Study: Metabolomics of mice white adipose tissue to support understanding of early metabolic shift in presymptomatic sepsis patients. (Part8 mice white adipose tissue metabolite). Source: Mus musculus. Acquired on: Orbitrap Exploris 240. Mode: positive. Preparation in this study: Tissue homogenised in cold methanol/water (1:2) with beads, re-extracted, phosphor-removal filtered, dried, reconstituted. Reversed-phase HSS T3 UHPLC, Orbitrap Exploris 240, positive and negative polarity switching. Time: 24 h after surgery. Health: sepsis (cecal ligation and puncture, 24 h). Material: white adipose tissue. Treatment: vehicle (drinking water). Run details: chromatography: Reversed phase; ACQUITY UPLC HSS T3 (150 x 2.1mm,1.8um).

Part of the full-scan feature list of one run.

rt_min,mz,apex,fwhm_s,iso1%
5.11,269.113,1.1e6,3,-
5.11,374.240,5.5e5,3,-
5.11,199.180,2.9e5,9,-
5.11,403.230,2.8e5,3,-
5.11,347.193,2.5e5,3,-
5.11,322.055,2.0e5,3,-
5.12,306.081,9.4e5,3,-
5.12,331.234,6.3e5,3,18
5.12,331.198,6.2e5,3,-
5.12,396.010,4.8e5,3,-
5.12,365.732,4.6e5,3,44
5.12,326.182,4.3e5,3,-
5.12,396.261,4.2e5,3,-
5.12,517.144,3.2e5,3,-
5.12,568.782,2.4e5,3,59
5.12,545.650,2.3e5,2,-
5.12,435.740,2.2e5,3,-
5.12,490.599,2.1e5,3,61
5.12,246.206,1.9e5,3,-
5.13,271.075,9.9e5,4,11
5.13,332.182,4.1e5,3,-
5.13,401.214,3.4e5,3,-
5.13,442.277,3.3e5,4,20
5.13,302.135,3.1e5,3,-
5.13,290.171,2.2e5,5,-
5.13,471.220,2.1e5,3,-
5.13,342.127,1.9e5,3,-
5.15,246.145,7.8e5,3,-
5.15,348.070,5.6e5,3,-
5.15,430.229,5.4e5,3,-
5.15,528.799,4.2e5,3,53
5.15,352.868,3.8e5,3,-
5.15,225.121,3.8e5,3,-
5.15,460.252,3.0e5,3,-
5.15,207.080,2.9e5,3,-
5.15,362.690,2.8e5,3,36
5.15,344.674,2.7e5,3,43
5.15,531.781,2.3e5,3,-
5.15,446.274,2.2e5,4,-
5.15,486.263,2.1e5,3,-
5.16,89.060,1.2e6,3,-
5.16,296.124,9.1e5,3,14
5.16,387.272,8.2e5,3,18
5.16,293.117,6.4e5,3,-
5.16,333.109,5.3e5,3,-
5.16,286.176,5.2e5,3,15
5.16,435.264,4.3e5,3,-
5.16,173.078,3.4e5,3,-
5.16,353.552,2.7e5,3,-
5.16,258.145,2.6e5,3,-
5.16,133.086,2.3e5,3,-
5.16,529.825,2.3e5,2,-
5.16,168.123,2.2e5,3,-
5.16,318.166,2.0e5,3,-
5.17,346.091,6.0e5,3,-
5.17,409.221,4.1e5,4,-
5.17,565.692,3.8e5,3,78
5.17,423.235,2.3e5,3,-
5.18,485.235,6.2e5,3,-
5.18,470.573,3.6e5,3,54
5.18,374.204,2.6e5,3,-
5.18,347.229,2.0e5,5,-
5.19,291.049,1.4e6,3,10
5.19,369.141,1.1e6,3,-
5.19,473.239,8.7e5,3,28
5.19,467.225,8.5e5,3,25
5.19,567.101,8.3e5,3,23
5.19,90.055,6.7e5,3,-
5.19,138.043,5.7e5,3,-
5.19,705.356,5.4e5,3,69
5.19,114.055,3.9e5,3,-
5.19,345.213,3.3e5,3,-
5.19,236.128,2.6e5,9,-
5.19,317.182,2.5e5,3,-
5.19,203.103,2.2e5,3,-
5.19,353.018,2.1e5,3,-
5.19,389.251,2.0e5,3,-
5.20,253.118,1.5e6,3,14
5.20,487.299,8.3e5,3,26
5.20,243.183,5.5e5,3,-
5.20,460.276,3.5e5,3,-
5.20,485.358,3.5e5,3,-
5.20,417.246,3.1e5,3,-
5.20,361.245,2.7e5,3,-
5.20,368.229,2.4e5,5,-
5.20,182.081,1.9e5,3,-
5.21,253.148,1.2e6,3,26
5.21,387.272,8.4e5,3,-
5.21,359.240,6.6e5,3,-
5.21,99.044,5.8e5,3,-
5.21,159.028,5.0e5,4,-
5.21,901.044,4.1e5,3,110
5.21,421.278,3.7e5,3,-
5.21,205.064,3.3e5,3,-
5.21,281.187,2.7e5,3,-
5.21,618.669,2.5e5,3,-
5.21,318.185,2.3e5,3,-
5.21,386.233,2.1e5,3,-
5.21,607.372,2.0e5,3,-
5.21,608.359,2.0e5,4,90
5.22,362.086,1.5e6,3,-
5.22,451.276,1.5e6,3,-
5.22,451.026,1.5e6,3,49
5.22,308.698,6.5e5,3,-
5.22,244.191,5.9e5,2,-
5.22,619.004,5.6e5,3,78
5.22,736.148,3.9e5,3,-
5.22,451.778,2.9e5,3,-
5.22,736.291,2.8e5,3,-
5.22,736.005,2.6e5,4,-
5.22,494.335,2.4e5,3,67
5.23,208.133,1.1e6,5,12
5.23,331.234,9.7e5,3,-
5.23,276.144,7.4e5,3,-
5.23,441.209,5.0e5,2,-
5.23,609.704,4.1e5,3,142
5.23,351.203,4.0e5,3,-
5.23,292.129,3.6e5,3,-
5.23,644.300,3.5e5,3,-
5.23,736.434,2.8e5,3,-
5.23,177.087,2.8e5,2,-
5.23,644.256,2.3e5,3,-
5.23,388.219,2.2e5,4,-
5.23,272.124,2.2e5,3,-
5.23,480.256,2.1e5,3,-
5.23,115.075,2.0e5,28,-
5.23,759.395,2.0e5,3,78
5.23,745.364,1.9e5,3,-
5.24,86.096,1.8e6,3,-
5.24,605.704,5.6e5,3,110
5.24,211.105,4.6e5,3,-
5.24,365.218,3.4e5,3,-
5.24,644.381,3.1e5,4,-
5.24,534.256,2.7e5,3,55
5.24,416.262,2.3e5,3,-
5.24,700.430,2.3e5,3,-
5.24,375.224,2.2e5,3,-
5.26,306.060,8.4e5,3,-
5.26,153.054,7.8e5,3,-
5.26,153.041,7.3e5,3,-
5.26,135.030,4.6e5,3,-
5.26,522.283,3.8e5,3,46
5.26,380.185,3.6e5,3,35
5.26,549.617,3.6e5,3,72
5.26,368.029,3.5e5,3,-
5.26,597.123,2.9e5,3,-
5.26,520.190,2.8e5,3,-
5.26,542.172,2.6e5,3,-
5.26,239.648,2.6e5,3,-
5.26,160.076,2.0e5,3,-
5.27,625.632,5.5e5,3,-
5.27,283.129,5.5e5,3,-
5.27,331.198,5.0e5,3,-
5.27,485.576,4.2e5,3,66
5.27,500.507,4.1e5,3,-
5.27,727.861,4.0e5,2,81
5.27,324.192,3.8e5,3,-
5.27,832.838,3.6e5,3,143
5.27,553.298,2.8e5,3,-
5.27,500.708,2.4e5,3,-
5.27,110.035,2.0e5,3,-
5.28,625.131,1.5e6,3,-
5.28,260.161,1.3e6,3,-
5.28,624.880,1.3e6,3,91
5.28,500.306,4.9e5,3,-
5.28,171.113,4.6e5,3,-
5.28,500.106,3.8e5,3,-
5.28,282.143,2.9e5,3,-
5.28,120.066,2.1e5,3,-
5.28,241.116,2.0e5,3,-
5.29,260.197,1.4e6,3,-
5.29,359.240,1.3e6,4,14
5.29,450.725,5.0e5,3,33
5.29,374.200,5.0e5,3,-
5.29,462.270,4.6e5,3,45
5.29,455.749,3.7e5,3,-
5.29,532.349,2.7e5,3,-
5.29,165.031,2.7e5,8,-
5.29,243.170,2.3e5,3,-
5.29,575.348,2.0e5,3,-
5.30,346.197,1.2e6,3,-
5.30,333.192,8.2e5,3,-
5.30,240.102,6.4e5,3,-
5.30,578.627,2.9e5,3,84
5.30,443.732,2.9e5,3,-
5.30,363.170,2.6e5,3,-
5.30,381.213,2.0e5,5,-
5.31,235.111,8.8e5,3,-
5.31,372.206,7.9e5,3,38
5.31,387.271,6.2e5,3,-
5.31,229.663,3.6e5,4,-
5.31,501.788,3.0e5,3,-
5.32,488.283,1.1e6,3,19
5.32,239.137,7.7e5,3,-
5.32,423.259,3.3e5,3,-
5.32,356.193,2.8e5,3,-
5.32,361.245,2.8e5,3,-
5.32,450.269,2.7e5,3,-
5.32,376.172,2.6e5,3,-
5.32,402.246,2.5e5,3,-
